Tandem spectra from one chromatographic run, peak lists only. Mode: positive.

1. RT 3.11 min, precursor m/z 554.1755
207.0317/125,223.0612/270,266.9998/242,281.0498/258,297.0824/150,341.0198/72,355.0689/792,371.0997/1000,429.0853/54,445.1256/86,
519.1290/74,537.1472/89,554.1732/258

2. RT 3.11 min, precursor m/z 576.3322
119.0854/306,133.0636/58,195.0310/97,235.1450/53,263.1282/175,307.1161/41,397.2039/127,411.1862/106,516.2042/63,531.2729/1000,
541.3817/40,576.3304/502

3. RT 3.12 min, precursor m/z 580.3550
116.9673/100,195.0353/1000,580.3546/165

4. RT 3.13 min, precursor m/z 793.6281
221.1750/243,250.1778/280,266.1712/120,362.3026/86,406.2917/82,408.3068/1000,437.2411/49,608.5630/58,793.6254/310

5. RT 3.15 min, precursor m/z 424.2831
83.0859/25,89.0623/69,96.9918/38,133.0831/70,149.0235/119,167.0314/18,177.1052/37,195.0402/39,237.1479/196,239.1487/132,
266.1436/34,266.1564/79,322.1928/37,323.2262/363,383.2432/41,389.2921/41,389.3408/27,407.3590/70,422.2557/64,424.2861/1000

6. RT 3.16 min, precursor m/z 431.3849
116.9687/258,163.1449/57,173.1317/104,195.0356/699,209.1528/90,228.1980/134,237.0841/1000,244.1859/84,244.1948/110,312.2999/132,
321.2153/106,431.3850/614

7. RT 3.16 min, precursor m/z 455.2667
321.2095/1000,339.2208/62,395.2465/212,455.2673/536

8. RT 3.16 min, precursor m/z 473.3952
59.0630/37,88.0763/777,116.9680/58,195.0355/211,237.0840/58,244.1904/70,279.0932/161,473.3953/1000

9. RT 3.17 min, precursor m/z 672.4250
100.1123/82,119.0832/33,133.1040/62,161.1321/158,161.1595/11,195.0346/153,263.1274/28,305.1855/53,397.2079/117,399.2459/26,
439.2555/27,547.0152/60,547.0317/20,573.2502/159,573.3214/256,575.8591/21,672.4316/1000

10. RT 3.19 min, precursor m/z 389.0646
116.9679/299,195.0361/1000,371.0544/177,389.0658/54

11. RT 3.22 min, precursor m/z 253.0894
59.0631/430,116.9681/689,134.9794/59,195.0359/1000,253.0900/107

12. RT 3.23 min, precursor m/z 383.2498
323.2237/1000,341.2349/119,383.2498/203

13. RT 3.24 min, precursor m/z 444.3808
59.0631/522,83.0857/45,100.1123/503,309.2092/157,310.2117/421,323.2265/241,324.2297/1000,328.2239/65,342.2387/157,384.2542/272,
444.3781/873

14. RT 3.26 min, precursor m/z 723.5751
367.2794/453,379.2811/1000

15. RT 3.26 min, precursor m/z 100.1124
53.0413/41,55.0570/1000,83.0873/708,100.1141/571

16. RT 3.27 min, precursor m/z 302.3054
57.0715/37,59.0607/60,116.9677/42,119.0890/64,137.0576/69,149.1303/48,200.9774/83,239.1976/60,267.1583/96,267.1842/160,
284.9557/33,285.1864/132,285.2084/509,285.2376/99,302.3026/1000

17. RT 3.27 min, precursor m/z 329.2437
62.0603/35,62.0720/27,98.9814/22,98.9859/28,174.9880/7,195.0385/63,208.9338/8,311.3141/30,312.2997/40,329.2428/1000

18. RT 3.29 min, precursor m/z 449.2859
104.9911/70,195.0341/63,315.2259/49,367.2794/1000,389.2613/312,449.2852/107

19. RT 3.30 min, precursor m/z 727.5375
309.2087/187,323.2257/88,383.2519/84,443.2673/241,607.4941/85,667.5134/1000,727.5336/106

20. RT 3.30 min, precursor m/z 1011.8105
309.2086/48,667.5154/1000,727.5396/103,1011.8028/891

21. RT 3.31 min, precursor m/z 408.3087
81.0193/154,94.0274/70,136.0725/43,149.0244/44,150.0889/60,164.1040/70,178.1193/85,192.1358/63,206.1511/104,220.1676/83,
221.1747/800,222.1831/51,236.1629/51,248.1606/58,249.2052/43,250.1774/1000,266.1715/286,294.1661/44,362.3022/240,408.3073/450

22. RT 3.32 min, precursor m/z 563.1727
83.0507/10,117.0100/146,147.0249/7,195.0388/51,217.0152/161,218.0164/20,218.0247/75,219.0164/26,309.2115/28,323.2226/96,
327.2245/19,368.2851/10,369.0338/21,369.2866/12,401.2422/43,443.1865/34,443.2633/143,481.2165/29,503.1875/52,503.2873/50,
533.1542/140,546.2894/73,563.1750/1000

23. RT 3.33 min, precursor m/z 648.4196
125.0918/19,135.0800/28,153.0903/20,175.1061/12,185.1172/62,193.1198/11,195.0338/17,259.1519/203,292.3086/28,293.0390/11,
307.0951/43,310.1405/57,323.2245/15,339.1244/11,339.2906/87,339.3147/32,390.2726/92,504.9755/14,507.4014/178,528.1837/19,
544.1523/14,549.3376/14,568.4830/10,595.1124/20,607.4898/15,607.5194/20,630.3987/19,648.4197/1000

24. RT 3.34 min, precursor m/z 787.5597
184.0737/328,309.2096/395,327.2201/55,383.2329/50,383.2472/90,399.2452/46,401.1952/358,401.2471/46,402.1959/412,443.0023/48,
443.2638/1000,443.3009/97,461.2760/66,475.2925/50,503.1860/109,503.2124/92,593.3853/131,607.5176/57,667.5137/426,727.5189/179,
727.5500/351

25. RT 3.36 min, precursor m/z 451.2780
131.0685/40,341.3044/104,342.3083/417,415.3419/67,416.3435/1000,434.3532/149

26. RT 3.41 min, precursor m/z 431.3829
116.9678/195,161.0354/90,179.0565/42,195.0346/726,211.1719/43,228.1980/75,237.0824/1000,244.1962/50,413.3353/88,431.3828/404

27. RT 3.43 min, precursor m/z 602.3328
195.0417/180,217.0173/587,221.1818/664,248.1633/152,250.1796/637,266.1701/128,408.3201/1000,526.3705/74,540.2892/374,602.3412/158

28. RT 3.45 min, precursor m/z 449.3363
59.0625/612,170.9183/49,195.0296/53,195.0374/88,255.0038/130,284.9954/85,328.9833/91,359.2040/71,368.3434/72,388.9720/148,
414.3277/392,414.3476/298,415.3453/51,432.3360/1000,449.3380/962

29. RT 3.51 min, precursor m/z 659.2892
89.0616/37,117.0930/21,133.0854/75,177.1163/65,199.1255/11,221.1384/23,243.1519/8,265.1696/15,309.1919/12,333.7802/10,
341.3463/17,353.2249/15,355.7896/13,397.2495/16,493.2767/12,524.8228/12,537.1139/9,574.3779/31,599.2733/10,637.2938/14,
642.4485/11,649.5360/14,650.9656/186,651.4896/14,657.3651/9,659.2846/1000

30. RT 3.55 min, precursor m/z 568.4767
89.0598/57,133.0847/54,195.0329/93,313.3135/94,327.1913/48,374.3579/103,434.2296/83,464.2923/86,508.2601/30,510.3001/60,
551.4399/497,551.4659/235,568.4749/1000

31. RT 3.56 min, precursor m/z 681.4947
89.0612/42,133.0893/115,177.1108/27,195.0457/42,321.2891/54,323.2133/72,423.2201/82,559.2567/212,595.2415/73,628.3494/75,
664.4362/26,672.9726/78,672.9955/52,681.4941/1000

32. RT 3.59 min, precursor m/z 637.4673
89.0596/36,117.0909/11,133.0850/41,177.1121/44,195.0422/9,221.1366/11,265.1652/20,297.3170/9,309.1926/17,341.3357/11,
341.3514/9,353.2153/8,385.3626/10,502.8118/22,525.1890/17,555.2478/14,577.3144/22,581.2409/53,607.4580/11,628.9532/194,
629.4571/11,635.3967/13,637.4651/1000

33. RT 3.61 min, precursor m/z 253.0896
59.0627/418,116.9680/693,134.9793/65,195.0356/1000,253.0878/102

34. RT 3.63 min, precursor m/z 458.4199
83.0870/77,100.1125/718,323.2257/207,324.2301/1000,342.2391/187,398.2715/138,458.4156/368

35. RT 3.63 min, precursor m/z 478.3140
59.0651/31,88.0773/86,88.0912/19,100.1118/351,116.9663/22,195.0333/28,195.0406/81,324.2274/18,419.3091/82,443.3229/126,
478.3188/1000

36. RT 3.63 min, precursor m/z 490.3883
83.0864/145,100.1123/1000,195.0288/185

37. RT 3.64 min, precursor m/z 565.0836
195.0342/279,268.9590/52,311.0063/42,329.0098/177,371.0526/1000,424.3466/145,565.0806/94

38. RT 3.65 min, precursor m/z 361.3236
57.0720/46,71.0888/76,105.0291/57,116.9723/76,163.0770/107,164.0800/66,195.0404/98,240.9801/136,241.9853/43,268.2730/92,
269.2750/240,287.2915/111,341.3079/103,343.3142/1000

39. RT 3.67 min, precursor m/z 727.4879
59.0617/116,340.2930/34,368.2586/59,369.2587/53,533.3344/64,630.4973/70,691.5583/171,727.4812/1000

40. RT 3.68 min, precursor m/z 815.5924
323.2240/247,397.2613/100,415.2721/61,457.2819/1000,663.5206/103,681.5331/118,755.5663/443,815.5884/914

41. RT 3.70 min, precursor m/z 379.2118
57.0736/56,71.0888/50,83.0742/54,149.0227/107,268.2706/144,269.2787/47,270.2774/166,287.2843/46,288.2757/72,323.2253/81,
324.2253/55,342.3132/77,343.3117/156,344.3125/1000,361.3289/58,362.3231/785

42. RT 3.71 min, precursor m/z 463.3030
104.9943/100,329.2444/103,380.0836/63,381.2958/1000,403.2768/242

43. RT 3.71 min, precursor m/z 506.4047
97.1001/75,187.0975/52,267.2687/338,341.3019/663,341.3220/44,355.2796/143,359.3080/259,359.3254/108,397.3335/734,471.3629/1000,
473.5411/41,489.3794/393,506.3983/299

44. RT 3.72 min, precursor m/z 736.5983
245.1588/57,267.2672/61,268.2713/52,323.2245/74,341.3030/260,342.3076/326,343.3112/210,359.3144/319,360.3174/460,361.3206/266,
376.3407/134,377.3440/247,378.2889/950,378.3474/160,415.2720/56,557.4415/1000,557.9415/44,736.5935/180

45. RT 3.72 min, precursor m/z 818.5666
323.2251/112,397.2629/41,460.2567/515,755.5732/42,756.5734/33,818.5645/1000

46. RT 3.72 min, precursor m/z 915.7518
378.2892/529,557.4419/1000,557.9438/46,736.5943/305

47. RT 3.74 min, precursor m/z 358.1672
152.0713/120,256.9673/114,316.9618/92,341.0913/1000,341.1215/287,341.2998/96

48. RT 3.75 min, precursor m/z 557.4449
223.0501/61,245.1595/121,323.2267/282,378.2901/1000,415.2716/128,557.4434/770

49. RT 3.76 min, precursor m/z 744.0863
338.2021/136,341.3093/111,381.3008/764,384.3031/256,385.7782/524,430.2525/74,430.2650/57,441.3385/141,442.3471/58,478.3513/40,
486.2799/81,504.2982/93,564.9260/1000,708.6053/500,726.6224/124,744.0935/654

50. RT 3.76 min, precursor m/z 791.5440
323.2255/237,341.2340/31,397.2606/128,415.2730/118,433.2392/97,489.3082/25,606.5512/55,663.5207/183,681.5306/257,755.5684/355,
791.5467/1000

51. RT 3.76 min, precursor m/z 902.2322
323.2270/163,397.2695/123,415.2699/52,415.2833/53,543.9136/45,663.5235/108,681.5299/133,690.5635/721,723.0690/1000,755.5750/313

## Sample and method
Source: Mus musculus
Sample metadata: method: QTOF positive mode; time: 36 weeks of age; material: sciatic nerve; genotype: wild type; treatment: control diet; strain: BTBR
Title: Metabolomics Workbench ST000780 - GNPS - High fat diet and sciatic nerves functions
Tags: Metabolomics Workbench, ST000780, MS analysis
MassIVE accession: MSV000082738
